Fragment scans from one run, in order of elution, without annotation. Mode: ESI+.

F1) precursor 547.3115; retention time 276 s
Ion m/z: 83.0862 125.0989 133.0846 157.0873 171.1025 172.1042 185.1178 189.1115 213.1108 215.1251 227.1278 228.1319 231.1223 245.1395 246.1436 263.1585 341.1959 342.1995 355.2180 356.2151 357.1381 359.2072 360.2098 369.1915 369.2276 373.2233 374.2288 387.1926 387.2368 401.2156 511.2867 512.2863 529.2994 530.3022 545.2841 545.3345
norm. int.: 129 305 99 313 329 149 113 203 372 228 401 101 203 359 99 102 361 110 253 138 95 566 99 137 241 584 160 203 273 392 500 172 999 352 234 194

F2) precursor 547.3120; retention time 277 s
Ion m/z: 125.0607 125.0960 129.0897 143.0723 143.1056 171.1025 189.1123 199.0983 213.1151 214.1184 217.1263 217.1571 227.1267 228.1395 231.1275 245.1381 333.1702 341.1953 355.2139 359.2108 360.2080 369.2286 373.2236 387.2004 387.2364 388.2090 388.2368 401.2130 415.2389 493.2962 511.2889 529.2974 530.3044 531.3141 545.3382 547.3071
norm. int.: 173 538 178 147 142 518 137 176 217 134 169 173 762 147 166 838 178 274 366 757 149 481 393 354 633 232 230 308 418 159 630 999 337 225 428 767

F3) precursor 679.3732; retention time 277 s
Ion m/z: 87.0433 121.0775 133.0856 161.0954 165.0922 171.1008 177.1163 187.0984 189.0464 197.1160 199.1324 213.1145 215.1270 216.1320 227.1275 251.1235 259.1546 303.1880 317.1739 347.2153 377.1924 391.2257 411.1962 429.2581 435.2173 482.2699 562.3085 581.3123 643.3813 659.3645 668.3668 676.3627 676.8803 677.3944 677.8660 679.3705
norm. int.: 59 53 98 54 45 43 78 46 42 101 63 42 527 104 76 46 64 86 47 54 39 66 54 50 42 44 45 39 40 111 46 256 153 306 77 999

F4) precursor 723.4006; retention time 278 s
Ion m/z: 121.0766 123.0413 123.1208 125.0826 125.0976 133.0879 171.1345 183.0991 184.0742 185.0807 197.1158 215.1263 216.1348 251.1331 259.1547 273.1511 295.1582 303.1854 317.1834 387.2123 391.2018 399.1895 458.2375 562.3243 679.3329 703.4241 711.3840 712.4075 719.4271 720.3466 720.3911 720.4775 720.9211 721.3392 721.4223 723.3907
norm. int.: 80 71 56 56 151 110 200 84 151 58 80 605 58 74 72 70 59 83 62 70 56 59 76 60 60 131 64 88 91 114 295 86 303 153 402 999

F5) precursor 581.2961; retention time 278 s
Ion m/z: 89.0623 109.0630 123.0442 125.0612 133.0878 135.0454 143.1079 171.1393 177.1110 201.1673 209.0575 215.1281 227.1346 245.1366 251.1223 253.1431 269.1422 291.1954 352.1860 379.2058 395.2001 421.1850 437.2461 445.2623 503.9546 520.3309 531.2862 543.2704 563.2886 577.8175 578.2869 578.3310 578.8491 579.2805 579.3439 581.2949
norm. int.: 54 55 80 55 116 55 67 67 83 95 75 110 60 50 56 57 60 63 52 71 81 49 67 49 62 66 54 55 70 71 76 146 75 252 429 999

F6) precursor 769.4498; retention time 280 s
Ion m/z: 89.0611 143.1079 152.0812 184.0716 187.1074 215.1271 227.1283 231.1250 239.1668 303.1716 371.2094 397.1869 399.2401 409.2429 415.2331 418.1785 419.2383 425.2410 433.2826 443.2516 467.2267 474.2736 552.2599 553.3445 555.2299 702.4119 736.8944 749.4551 765.4610 765.5011 766.4033 766.4762 766.9362 767.4192 767.9278 769.4537
norm. int.: 55 38 35 35 57 89 47 42 38 39 36 40 36 42 38 44 40 35 36 41 41 39 35 39 36 42 39 39 89 49 56 67 38 541 344 999

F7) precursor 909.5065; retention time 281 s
Ion m/z: 87.0974 151.0442 209.0474 215.1251 225.0332 227.0533 237.1311 245.0801 284.1884 293.1714 307.1813 314.0787 321.1788 327.2415 356.1720 365.1773 369.1574 395.1414 414.2662 457.2250 506.2516 561.3079 611.2889 641.3475 664.3192 728.9966 893.8112 904.9868 905.3952 905.4676 905.5410 906.5519 907.4174 907.5035 907.5292 909.4932
norm. int.: 68 66 74 153 62 83 66 62 62 77 64 66 77 70 72 66 62 74 77 70 70 72 64 103 70 99 74 64 105 114 165 159 112 153 124 999

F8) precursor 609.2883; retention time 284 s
Ion m/z: 83.0498 133.0818 157.0888 163.0762 171.1017 181.1193 189.1134 197.0802 209.0777 213.1122 215.1281 216.1333 227.0571 245.1025 255.1096 302.1690 323.1859 329.1232 373.1846 375.2134 421.1780 423.2005 435.1862 435.2397 449.2369 517.2922 527.3155 571.3196 600.3220 605.8343 606.3019 606.3488 606.4008 606.8046 607.3262 609.2887
norm. int.: 25 25 20 15 16 16 28 25 41 26 17 15 19 16 21 19 20 16 18 16 21 78 63 23 17 15 16 21 21 34 44 48 25 17 92 999

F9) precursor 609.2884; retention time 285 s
Ion m/z: 109.0623 137.0597 171.1358 187.1418 199.1295 209.0761 215.1266 223.1326 228.1288 294.1433 302.1828 367.1865 403.2122 419.2632 421.1802 423.1992 424.1982 435.2170 436.1949 439.1985 488.1810 539.2840 571.3649 588.3435 589.3367 591.2919 592.3331 595.3260 605.8287 606.3214 606.3772 606.8293 607.3019 607.3350 607.3813 609.2878
norm. int.: 21 17 17 23 37 89 23 18 17 17 17 18 17 31 18 68 19 35 18 18 19 18 25 28 20 26 20 17 33 36 40 19 77 108 30 999

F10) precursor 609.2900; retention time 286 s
Ion m/z: 89.0584 97.0999 125.0009 125.0955 133.0840 163.1155 171.0993 179.0674 181.0528 181.1206 199.1344 203.0605 207.1032 212.0947 215.1212 229.1478 237.1103 292.2232 373.1915 388.2366 421.1805 422.1901 435.1920 437.2186 439.2301 472.2715 494.6915 589.3362 592.3522 595.3405 600.8840 605.8392 606.3226 606.3721 607.3135 609.2886
norm. int.: 67 59 53 55 78 70 54 48 49 64 71 72 68 51 64 89 48 49 56 57 67 104 53 67 57 48 50 72 50 53 48 94 122 117 218 999

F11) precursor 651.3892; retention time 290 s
Ion m/z: 107.0887 121.1028 133.0851 141.0887 149.0984 155.1079 159.1139 163.1121 177.1173 181.0768 181.1004 184.0736 189.1098 191.1058 199.1346 275.1630 281.1364 319.1790 377.7335 445.2425 455.2659 458.2493 465.2503 472.2332 475.2987 612.3503 631.3787 631.8535 647.8853 648.3514 648.3899 648.8400 648.8807 649.3573 649.8623 651.3942
norm. int.: 61 81 76 44 44 52 46 70 53 49 70 72 64 70 46 43 42 49 43 42 49 50 50 45 41 42 62 60 53 106 91 63 88 911 229 999

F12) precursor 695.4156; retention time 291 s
Ion m/z: 89.0575 165.0892 177.1088 178.1170 184.0704 185.1195 193.1178 199.1305 215.1308 216.1290 227.1269 287.1933 325.1644 349.1752 351.1889 357.1671 397.1703 450.2608 487.2258 497.2959 509.1984 509.2296 606.3955 608.3370 645.3832 657.3408 676.4023 679.3994 691.8487 691.8927 692.3795 692.8741 693.1702 693.3861 693.8799 695.4161
norm. int.: 81 61 118 56 167 56 60 138 94 54 70 56 73 66 83 75 73 64 77 54 54 70 56 68 57 111 64 62 104 104 291 108 54 778 447 999

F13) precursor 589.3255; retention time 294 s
Ion m/z: 83.0866 121.1014 125.0966 133.0858 139.0762 153.0904 157.0833 171.1016 189.1129 213.1122 214.1127 227.1273 228.1296 245.1363 365.1958 383.2036 384.2095 397.2229 398.2242 401.2169 402.2215 415.2323 416.2348 535.2958 536.3093 553.3007 554.3058 571.3104 572.3156 573.3224 586.3348 586.8033 587.2796 587.3267 587.3834 589.3230
norm. int.: 91 46 76 49 42 53 55 178 99 269 40 766 68 119 84 327 101 237 52 999 163 422 83 85 43 588 151 663 258 41 98 45 83 94 70 150

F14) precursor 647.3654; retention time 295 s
Ion m/z: 153.1278 159.1187 199.1318 213.1135 227.1282 228.1316 243.1532 245.1403 271.1301 277.2110 323.2568 335.2207 340.1667 349.2052 363.2258 383.2009 391.2214 397.2173 401.2164 415.2318 423.2456 439.2321 441.2551 444.2465 457.2521 459.2577 471.2584 473.2611 593.3275 609.3256 627.3445 629.3610 637.3497 644.4029 645.3321 645.4045
norm. int.: 178 156 167 230 538 145 137 137 135 159 247 140 154 137 135 173 140 217 143 261 159 225 209 145 162 343 140 159 165 294 277 170 151 280 338 999

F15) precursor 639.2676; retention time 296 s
Ion m/z: 89.0601 109.1009 123.0415 131.0823 133.0946 165.0941 177.1139 183.1022 189.1203 199.1304 213.1020 215.1304 229.1436 239.1677 243.0533 295.2220 319.2206 323.2587 388.2392 428.2101 451.1694 453.1865 541.3126 558.2996 605.3508 623.3401 627.3352 628.3416 635.3759 635.4292 636.3503 636.4397 637.3073 637.3478 637.3925 639.2747
norm. int.: 352 250 201 201 377 237 323 184 229 205 197 356 188 282 172 217 246 184 209 209 373 413 229 279 225 323 205 184 192 307 565 503 962 819 749 999

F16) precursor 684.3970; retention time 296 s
Ion m/z: 133.0878 151.1077 153.1260 171.1021 215.1278 221.1549 227.1332 245.1370 275.2151 285.1009 287.1540 297.1953 309.2197 347.2036 353.2387 415.2321 417.2202 421.2186 439.1688 451.1716 479.2691 485.2104 499.2754 509.2099 663.3649 665.3816 667.3716 671.4254 671.4672 672.3737 680.4594 681.3478 681.8734 682.3403 682.4012 684.3910
norm. int.: 124 164 112 119 449 117 112 114 171 99 141 104 104 121 117 121 129 99 136 107 119 141 102 119 141 129 273 102 114 121 179 759 218 288 312 999

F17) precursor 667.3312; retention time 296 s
Ion m/z: 83.0494 107.0863 125.0985 133.1099 177.0949 181.0894 193.1655 199.1320 202.0805 215.1261 227.1067 227.1285 239.1636 245.1391 249.1404 267.1199 301.1125 303.1797 347.2121 367.2428 374.2512 438.2163 479.2317 481.2859 487.3111 611.4056 649.3871 659.8816 663.4019 663.8568 664.3342 664.8708 665.3112 665.3826 665.4328 667.3295
norm. int.: 81 77 83 72 90 81 68 97 88 126 77 129 77 104 70 115 93 102 68 88 75 70 128 72 86 92 72 81 196 70 162 72 174 237 147 999

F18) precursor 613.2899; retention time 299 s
Ion m/z: 89.0582 125.0976 133.0844 147.1148 163.0774 167.1088 171.0999 181.0534 193.1206 209.0477 209.1148 215.1408 227.0557 227.1280 245.0532 245.0638 252.1239 277.2154 294.2111 336.1652 339.2586 367.2177 371.2042 415.2477 423.1993 425.1809 427.2465 467.2362 557.3603 597.3691 609.8475 610.3323 610.3977 611.3047 611.3506 613.2949
norm. int.: 338 217 206 135 115 145 351 118 148 165 154 132 269 612 132 162 135 121 140 145 140 165 121 184 137 288 156 121 181 148 121 203 159 878 744 999

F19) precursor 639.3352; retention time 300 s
Ion m/z: 89.0629 149.0945 169.0951 171.1006 177.1201 209.1186 215.1277 226.1488 227.1274 229.1448 275.1747 293.2104 324.1478 353.1921 381.2198 421.2594 427.2363 437.1919 451.1769 451.2297 461.3313 463.2785 477.2367 547.2784 558.3215 570.6483 619.3546 635.3821 635.8806 636.2855 636.3333 636.4258 637.3206 637.3611 637.4346 639.3395
norm. int.: 68 54 54 60 67 81 81 55 78 53 132 71 62 57 60 64 67 144 71 105 55 74 67 55 53 70 55 67 75 57 94 62 273 227 109 999

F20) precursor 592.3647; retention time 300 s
Ion m/z: 119.0901 131.0733 133.0864 153.0904 171.1063 189.1116 190.1191 210.1438 215.1273 219.0779 227.1256 233.0748 244.1723 245.1346 251.1267 307.1035 338.2315 351.2234 383.2103 384.2086 387.2367 388.2365 397.2166 401.2296 405.2181 415.2342 539.3109 553.3094 557.3320 558.3391 573.3145 589.3077 589.3925 590.3310 590.3840 590.8367
norm. int.: 265 227 275 314 589 391 222 270 207 188 999 251 227 420 198 188 188 203 203 203 386 396 511 618 236 410 497 227 372 386 256 878 960 806 333 396

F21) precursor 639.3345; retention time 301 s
Ion m/z: 99.0464 133.0848 144.0716 171.1066 184.0731 209.1174 215.1251 227.1235 229.1431 233.1583 253.1432 278.2313 331.1976 337.2278 379.1266 410.1776 414.7519 437.2065 525.4638 540.3093 553.2438 555.2890 556.9759 602.3583 613.3404 619.3919 620.3035 627.3618 635.4248 636.2971 636.3604 636.4430 637.3264 637.3937 637.6965 639.3389
norm. int.: 121 214 138 162 245 194 287 187 156 194 166 131 149 138 152 128 121 211 131 138 121 149 138 131 159 131 145 142 166 197 446 560 501 515 187 999

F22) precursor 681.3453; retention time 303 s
Ion m/z: 133.0849 151.1181 169.1216 171.1043 177.0567 186.0803 199.1341 215.1264 217.1296 221.1432 227.1353 229.1556 243.1434 255.1587 267.1235 303.1600 321.2415 363.7044 437.2173 438.2171 451.2232 454.2606 487.2367 493.2392 507.2577 538.3058 641.2949 642.2844 677.4642 678.3767 678.4104 678.8945 679.3257 679.3928 679.4665 681.3469
norm. int.: 47 47 45 78 71 42 60 118 49 93 49 45 45 48 54 46 56 45 93 51 46 74 46 222 45 46 73 60 45 110 150 58 203 220 382 999

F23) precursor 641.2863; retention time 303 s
Ion m/z: 89.0549 125.0983 126.0954 133.0873 171.1031 172.0999 189.1149 209.0496 215.1295 227.0609 227.1255 228.0647 237.1481 245.0682 250.1521 263.0807 284.0974 337.1636 351.2147 397.1608 415.1613 433.3091 452.2278 453.1781 454.1801 455.1829 455.2363 471.1959 472.1974 599.3768 623.3719 625.3340 638.3651 639.2630 639.3343 641.2877
norm. int.: 45 39 39 43 39 40 36 138 96 86 179 48 38 127 48 166 49 45 39 58 43 41 36 346 94 36 102 77 40 45 51 43 112 48 109 999

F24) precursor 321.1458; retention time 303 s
Ion m/z: 83.0860 95.0893 112.1119 123.9872 125.0974 126.0940 129.0743 147.9838 150.0983 151.1085 153.0261 153.0939 171.1004 173.1363 189.1207 191.0369 192.1066 204.0595 207.1367 209.0467 211.0576 220.1161 227.0611 227.1244 235.1642 241.0789 244.1756 245.0694 246.0704 259.1718 263.0789 303.2514 304.2350 312.1385 319.1805 321.1476
norm. int.: 161 108 91 102 385 76 71 71 76 178 122 68 178 79 108 184 119 88 88 396 76 74 999 96 74 93 102 362 173 82 351 82 74 178 79 600

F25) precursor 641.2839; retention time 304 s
Ion m/z: 107.0842 120.0467 137.0579 171.1322 177.1029 199.1333 209.0483 211.1283 215.1261 227.0596 227.1250 228.0616 245.0693 263.0779 277.2069 293.1743 323.1806 383.2500 398.2237 401.2161 409.2025 415.1761 451.2355 453.1775 455.2320 471.1935 602.4219 623.3842 627.3373 637.8392 638.3604 638.4124 638.8692 639.2832 639.3444 641.2828
norm. int.: 59 68 78 56 59 70 83 61 238 260 273 58 297 96 58 63 62 74 63 56 72 66 102 402 57 171 59 61 61 59 138 79 68 58 286 999

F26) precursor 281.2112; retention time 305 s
Ion m/z: 81.0709 83.0480 95.0491 109.1028 111.0816 135.0676 135.0839 137.1166 145.0176 151.0065 151.1085 151.1473 156.1074 160.9850 161.0953 161.1308 169.1203 171.0904 183.1033 185.0487 188.0966 189.0674 189.1262 191.1068 202.1010 234.1070 234.1628 234.2175 235.1730 236.1924 261.1209 263.2059 263.2186 264.2063 279.1966 281.2080
norm. int.: 69 61 50 58 66 61 50 91 50 64 141 72 47 55 53 64 50 100 47 64 77 69 64 72 61 75 64 64 127 77 100 64 83 155 58 999

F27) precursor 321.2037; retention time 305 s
Ion m/z: 89.0581 93.0680 95.0868 97.0655 107.0845 117.0698 133.0618 135.0809 138.0935 147.0783 151.0796 159.0771 162.1082 174.1045 180.1111 181.0632 181.9922 197.1222 209.0517 214.1843 227.1051 233.1541 241.1109 241.1699 246.0721 260.1771 263.0721 269.0935 271.0767 303.2303 304.1591 305.1783 312.1418 319.1481 319.1795 321.2051
norm. int.: 69 88 102 60 81 88 55 58 92 79 136 67 60 97 81 60 74 60 164 60 69 58 76 58 67 72 81 55 67 65 65 136 58 111 79 999

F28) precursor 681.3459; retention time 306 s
Ion m/z: 89.0580 109.1020 123.0442 133.0851 153.0895 167.1069 171.1046 175.1004 211.0920 215.1264 245.0698 267.1202 277.1594 293.1759 295.2242 307.1963 369.2397 415.2341 437.2146 449.2063 454.7755 491.2737 493.2368 494.2502 495.2510 511.2482 596.6958 641.2770 677.4446 678.3696 678.4422 678.8161 678.8870 679.3442 679.4636 681.3431
norm. int.: 28 28 30 57 23 39 43 29 52 70 27 56 28 28 24 22 24 31 49 25 28 28 138 39 22 22 28 31 56 58 50 25 63 116 643 999

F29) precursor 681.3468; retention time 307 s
Ion m/z: 120.0919 123.0419 133.0874 135.0828 143.1066 151.1080 179.1525 184.0727 189.1340 193.0473 199.1281 215.1323 265.1090 267.1237 281.1362 295.1825 339.2509 397.2177 438.2199 457.3015 491.2581 493.2549 493.7941 529.3558 564.3444 647.3649 649.3699 662.3085 663.3807 677.4069 677.8786 678.3649 678.9122 679.3565 679.4620 681.3462
norm. int.: 37 56 55 35 27 32 32 68 31 36 28 61 30 27 27 36 27 53 36 46 36 48 30 27 29 35 45 28 35 48 32 83 67 176 902 999

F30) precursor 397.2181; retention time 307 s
Ion m/z: 81.0708 99.0427 134.0761 135.0802 137.0667 167.0620 173.1363 177.1133 191.1466 195.1048 199.1567 209.1192 227.0735 235.0674 243.1553 246.1775 247.0643 281.1498 288.9846 291.2049 292.2287 311.1665 317.1806 318.1222 322.9550 335.2212 336.2410 343.2589 350.1954 351.7176 354.2053 356.1949 359.7503 379.2546 395.2559 397.2206
norm. int.: 37 54 44 30 41 36 35 39 37 29 41 45 42 32 44 30 30 39 31 49 38 37 42 41 31 31 36 35 39 32 35 35 38 31 82 999

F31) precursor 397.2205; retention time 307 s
Ion m/z: 83.0500 83.0824 85.0634 93.0688 99.0442 112.0856 121.1018 126.0972 132.1020 134.1027 136.0803 137.1399 148.1189 186.1517 197.0334 197.1085 197.1589 226.1339 227.1199 229.1440 237.1484 243.1400 258.1503 293.1723 295.1852 300.1979 312.0868 319.1921 335.1850 335.2293 351.7132 369.2047 371.2159 379.2122 390.2202 397.2219
norm. int.: 53 45 80 45 49 47 65 41 63 71 55 69 59 51 41 84 45 43 139 43 57 43 53 43 47 49 53 43 69 45 49 57 47 67 43 999

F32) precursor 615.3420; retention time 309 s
Ion m/z: 89.0569 97.0693 107.0846 121.1004 125.0952 187.0987 195.0990 215.1281 227.1302 238.0000 347.2036 380.2088 397.2173 409.2213 411.2379 415.2281 415.2493 427.2324 468.2529 487.2409 515.2629 579.3184 580.3342 581.3328 595.3526 596.2996 597.3313 598.3228 599.3506 601.3526 611.3409 612.3466 612.4111 612.8513 613.3574 613.4028
norm. int.: 123 143 126 143 358 129 157 157 710 115 129 137 157 329 135 152 223 238 117 143 137 278 120 117 152 140 292 146 146 155 163 650 132 332 999 309

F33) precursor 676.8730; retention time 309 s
Ion m/z: 89.0586 123.0427 147.1221 171.1018 177.1068 185.0871 197.1163 199.1309 215.1279 227.1167 233.1550 273.1507 303.1762 325.2057 365.2028 367.2173 393.2310 403.2129 407.2397 420.2161 451.3147 453.2633 467.3083 471.3094 485.2886 486.3454 505.7953 519.2792 557.7701 657.4556 659.4113 673.3496 673.3907 674.3936 674.8946 676.8774
norm. int.: 114 142 117 236 112 129 119 335 999 124 152 122 193 117 167 109 114 117 109 147 114 147 104 109 122 142 150 147 119 134 127 279 177 284 112 337

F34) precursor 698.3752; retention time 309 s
Ion m/z: 133.0862 161.0990 175.1154 197.1186 199.1344 215.1270 216.1300 221.1478 227.1263 245.0710 259.0901 259.1624 259.1818 263.0856 317.1716 323.1640 323.2547 329.1784 347.2480 403.2451 424.2407 443.2419 471.2628 471.3402 481.3069 505.2795 661.3759 670.3843 679.3501 681.3672 687.3873 688.4012 695.3752 695.8848 696.3638 698.3813
norm. int.: 242 180 239 155 203 999 158 126 126 132 190 142 135 164 132 135 151 132 132 145 135 148 135 129 126 145 200 126 126 200 274 142 570 242 316 912

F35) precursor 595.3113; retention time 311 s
Ion m/z: 101.0606 116.0653 160.1232 161.0932 183.0621 199.1297 201.1143 211.0964 215.1255 227.1283 239.1682 249.1270 277.1797 294.1353 323.2599 347.1813 355.6805 365.1942 373.2227 382.1918 408.2242 411.2682 423.2182 424.1867 465.2625 557.3344 561.3970 565.3116 578.3368 579.3496 592.3091 592.3477 592.4149 593.2838 593.3364 595.3107
norm. int.: 71 52 62 69 44 59 67 50 54 57 51 61 50 48 65 48 48 101 57 50 61 54 62 48 59 86 69 50 47 50 96 87 69 92 268 999

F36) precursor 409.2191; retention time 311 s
Ion m/z: 85.1021 105.0719 111.0427 124.0376 129.0910 143.0776 149.0295 159.1188 160.0889 163.0279 170.1099 171.1111 179.1766 193.0851 196.1203 198.0203 212.1252 212.9759 229.0765 239.1382 247.0114 253.1955 263.1958 272.1656 277.2052 285.1049 285.1843 309.1540 354.3331 391.7540 393.2613 394.2796 401.1978 407.1956 407.2443 409.2191
norm. int.: 51 57 63 53 53 57 57 53 55 51 61 84 61 61 57 51 48 44 48 55 74 86 51 74 46 44 67 55 65 57 51 51 74 72 430 999

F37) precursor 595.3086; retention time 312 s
Ion m/z: 89.0585 133.0867 137.0754 139.1116 145.1190 161.1020 165.0975 171.0999 171.1367 185.1154 199.1342 201.1290 203.0977 211.0512 211.0939 215.1301 245.1417 253.1394 271.1671 293.1891 318.3031 353.2715 407.2101 421.1980 421.2397 423.2370 437.2115 557.3402 575.3608 578.3120 579.3611 591.8488 592.3251 592.8442 593.3277 595.3153
norm. int.: 46 90 48 60 68 43 41 106 46 45 43 53 44 49 55 76 55 55 42 49 43 45 82 66 43 45 60 51 61 51 46 61 114 61 307 999

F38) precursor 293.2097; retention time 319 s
Ion m/z: 81.0341 85.0240 91.0534 95.0510 121.0650 125.0918 133.1049 135.1167 143.0928 146.0684 148.0711 154.1196 168.0954 177.0879 180.0656 184.0643 192.0777 195.0294 198.0941 201.1585 234.1606 235.1628 264.2032 272.2057 275.1655 275.1957 277.2166 291.1593 291.1917 293.2067
norm. int.: 75 90 64 61 70 64 67 64 81 55 81 58 67 93 84 78 52 64 49 67 55 52 75 90 87 93 128 110 52 999

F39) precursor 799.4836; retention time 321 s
Ion m/z: 121.1022 171.0985 177.1159 183.1029 215.1269 227.1298 259.1817 277.2172 291.1889 345.1780 385.2084 387.2492 391.2588 407.2880 408.3061 411.2354 412.2373 413.2391 516.2766 583.3609 779.5010 795.4245 795.4865 796.4149 796.4731 796.5481 797.3594 797.4440 797.5466 797.9696
norm. int.: 29 24 32 27 25 30 21 21 26 23 21 28 23 28 36 999 190 40 23 21 21 35 45 43 42 58 28 76 27 29

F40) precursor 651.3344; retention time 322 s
Ion m/z: 115.0573 133.0844 147.0838 169.0645 175.0909 177.1135 221.1110 227.1352 241.1070 259.1530 267.1553 279.1722 321.2370 325.1715 325.2700 335.2468 339.1924 347.1910 373.2561 391.2236 433.2965 439.2508 449.2444 461.2671 463.2273 464.2327 635.3751 643.3738 648.3237 648.3817 648.4331 648.8617 649.3629 649.3939 649.4473 651.3319
norm. int.: 80 113 103 94 77 94 91 113 106 122 136 120 96 89 91 124 84 91 91 91 87 82 84 82 143 84 89 127 115 178 181 174 347 289 206 999
